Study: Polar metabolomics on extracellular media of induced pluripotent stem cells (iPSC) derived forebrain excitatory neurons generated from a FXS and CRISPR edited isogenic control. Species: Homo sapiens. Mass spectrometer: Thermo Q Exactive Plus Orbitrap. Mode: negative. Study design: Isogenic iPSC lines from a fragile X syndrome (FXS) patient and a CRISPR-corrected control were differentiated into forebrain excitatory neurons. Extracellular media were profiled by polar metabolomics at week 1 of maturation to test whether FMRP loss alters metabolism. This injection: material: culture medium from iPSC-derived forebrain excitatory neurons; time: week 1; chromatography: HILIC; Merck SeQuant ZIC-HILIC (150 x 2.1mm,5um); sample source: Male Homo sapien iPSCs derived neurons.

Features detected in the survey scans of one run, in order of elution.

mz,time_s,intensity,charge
229.062,793,8.5e4,-
76.003,793,6.6e4,-
123.038,793,3.8e4,-
122.071,793,3.8e4,-
110.071,793,3.6e4,-
125.899,793,3.5e4,-
266.116,793,3.3e4,-
195.067,793,3.3e4,-
188.046,793,3.2e4,-
117.055,793,3.0e4,-
104.034,793,3.0e4,-
76.990,793,2.9e4,-
293.063,794,4.3e4,-
384.192,794,3.8e4,-
179.124,795,1.5e5,-
154.946,795,1.2e5,-
229.084,795,7.8e4,-
242.105,795,7.3e4,-
147.055,795,6.5e4,-
257.116,795,5.8e4,-
117.045,795,5.7e4,-
156.066,795,4.1e4,-
234.099,795,4.0e4,-
200.173,795,3.3e4,-
232.925,795,3.2e4,-
190.081,795,3.0e4,-
369.198,795,2.2e5,1
341.192,795,3.1e4,-
178.059,796,1.3e5,-
239.040,796,3.6e4,-
335.026,796,3.3e4,-
144.066,796,3.0e4,-
258.082,798,1.3e5,-
156.077,798,1.1e5,-
263.125,798,7.9e4,-
391.180,798,7.0e4,1
301.051,798,6.4e4,-
136.098,798,3.2e4,-
253.077,799,8.3e4,-
174.101,799,5.9e4,-
93.044,799,5.4e4,-
127.014,799,4.3e4,-
103.039,799,3.7e4,-
231.100,799,3.4e4,-
202.073,801,2.7e5,-
160.051,801,2.6e5,-
137.035,801,2.6e5,-
177.077,801,2.5e5,-
198.078,801,2.5e5,-
144.056,801,2.5e5,-
119.024,801,2.4e5,-
173.046,801,2.4e5,-
146.035,801,2.4e5,-
94.003,801,2.3e5,-
116.024,801,2.2e5,-
117.020,801,2.2e5,-
190.073,801,2.2e5,-
173.082,801,2.2e5,-
164.046,801,2.1e5,-
152.046,801,2.1e5,-
158.046,801,2.1e5,-
138.066,801,2.0e5,-
150.030,801,2.0e5,-
146.071,801,1.9e5,-
201.078,801,1.8e5,-
214.073,801,1.8e5,-
184.062,801,1.7e5,-
188.057,801,1.7e5,-
120.019,801,1.7e5,-
135.030,801,1.6e5,-
160.062,801,1.6e5,-
139.050,801,1.6e5,-
97.039,801,1.5e5,-
135.055,801,1.5e5,-
123.019,801,1.5e5,-
138.030,801,1.5e5,-
210.078,801,1.5e5,-
174.066,801,1.4e5,-
147.030,801,1.4e5,-
228.089,801,1.4e5,1
166.061,801,1.4e5,-
134.071,801,1.4e5,-
191.057,801,1.4e5,-
183.067,801,1.3e5,-
196.062,801,1.3e5,-
108.055,801,1.3e5,-
151.050,801,1.3e5,-
114.018,801,1.3e5,-
185.082,801,1.2e5,-
200.057,801,1.2e5,-
225.089,801,1.2e5,1
158.035,801,1.2e5,-
161.082,801,1.2e5,-
162.078,801,1.2e5,-
174.078,801,1.2e5,-
118.003,801,1.2e5,-
156.056,801,1.2e5,-
212.094,801,1.2e5,-
176.046,801,1.1e5,-
200.094,801,1.1e5,-
76.003,801,1.1e5,-
155.035,801,1.1e5,-
205.072,801,1.1e5,-
203.093,801,1.1e5,-
111.055,801,1.1e5,-
159.030,801,1.1e5,-
137.046,801,1.0e5,-
96.055,801,1.0e5,-
177.041,801,1.0e5,-
135.019,801,1.0e5,-
135.066,801,1.0e5,-
199.062,801,1.0e5,-
140.045,801,9.9e4,-
98.035,801,9.7e4,-
226.073,801,9.7e4,-
241.084,801,9.6e4,-
79.029,801,9.4e4,-
151.061,801,9.4e4,-
199.073,801,9.2e4,-
94.040,801,9.1e4,-
142.040,801,9.1e4,-
165.077,801,9.0e4,-
143.035,801,9.0e4,-
158.071,801,8.9e4,-
211.073,801,8.9e4,-
172.051,801,8.8e4,-
255.100,801,8.8e4,-
230.104,801,8.5e4,-
104.024,801,8.4e4,-
164.082,801,8.3e4,-
170.046,801,8.1e4,-
176.082,801,8.1e4,-
217.073,801,8.0e4,-
176.057,801,7.9e4,-
185.046,801,7.5e4,-
162.030,801,7.3e4,-
141.029,801,7.3e4,-
174.041,801,7.3e4,-
189.041,801,7.1e4,-
232.084,801,6.9e4,-
180.077,801,6.9e4,-
149.035,801,6.9e4,-
97.003,801,6.8e4,-
168.041,801,6.7e4,-
215.093,801,6.5e4,-
119.035,801,6.5e4,-
223.073,801,6.5e4,-
178.062,801,6.5e4,-
100.003,801,6.4e4,-
165.041,801,6.3e4,-
84.019,801,6.3e4,-
219.088,801,6.2e4,-
188.093,801,6.2e4,-
141.066,801,6.2e4,-
146.046,801,6.0e4,-
115.014,801,5.9e4,-
253.084,801,5.8e4,1
123.030,801,5.8e4,-
126.030,801,5.8e4,-
186.067,801,5.8e4,-
144.019,801,5.8e4,-
212.057,801,5.6e4,-
192.077,801,5.5e4,-
153.030,801,5.5e4,-
218.104,801,5.5e4,-
201.089,801,5.5e4,-
207.088,801,5.4e4,-
187.073,801,5.2e4,-
126.018,801,5.2e4,-
269.116,801,5.1e4,-
238.073,801,5.0e4,-
155.045,801,4.9e4,-
220.083,801,4.9e4,-
115.050,801,4.6e4,-
180.041,801,4.5e4,-
72.008,801,4.4e4,-
182.056,801,4.4e4,-
178.072,801,4.4e4,-
249.089,801,4.4e4,-
259.095,801,4.3e4,-
206.068,801,4.3e4,-
112.050,801,4.2e4,-
231.088,801,4.2e4,-
271.095,801,4.2e4,-
139.014,801,4.1e4,-
222.078,801,4.0e4,-
258.100,801,3.8e4,-
123.066,801,3.7e4,-
221.104,801,3.6e4,-
242.068,801,3.6e4,-
256.084,801,3.5e4,-
104.034,801,3.3e4,-
254.105,801,3.3e4,-
273.111,801,3.2e4,-
257.079,801,3.2e4,-
226.084,801,3.1e4,-
244.120,801,3.1e4,-
270.100,801,3.0e4,-
285.111,801,3.0e4,-
213.084,802,6.8e4,-
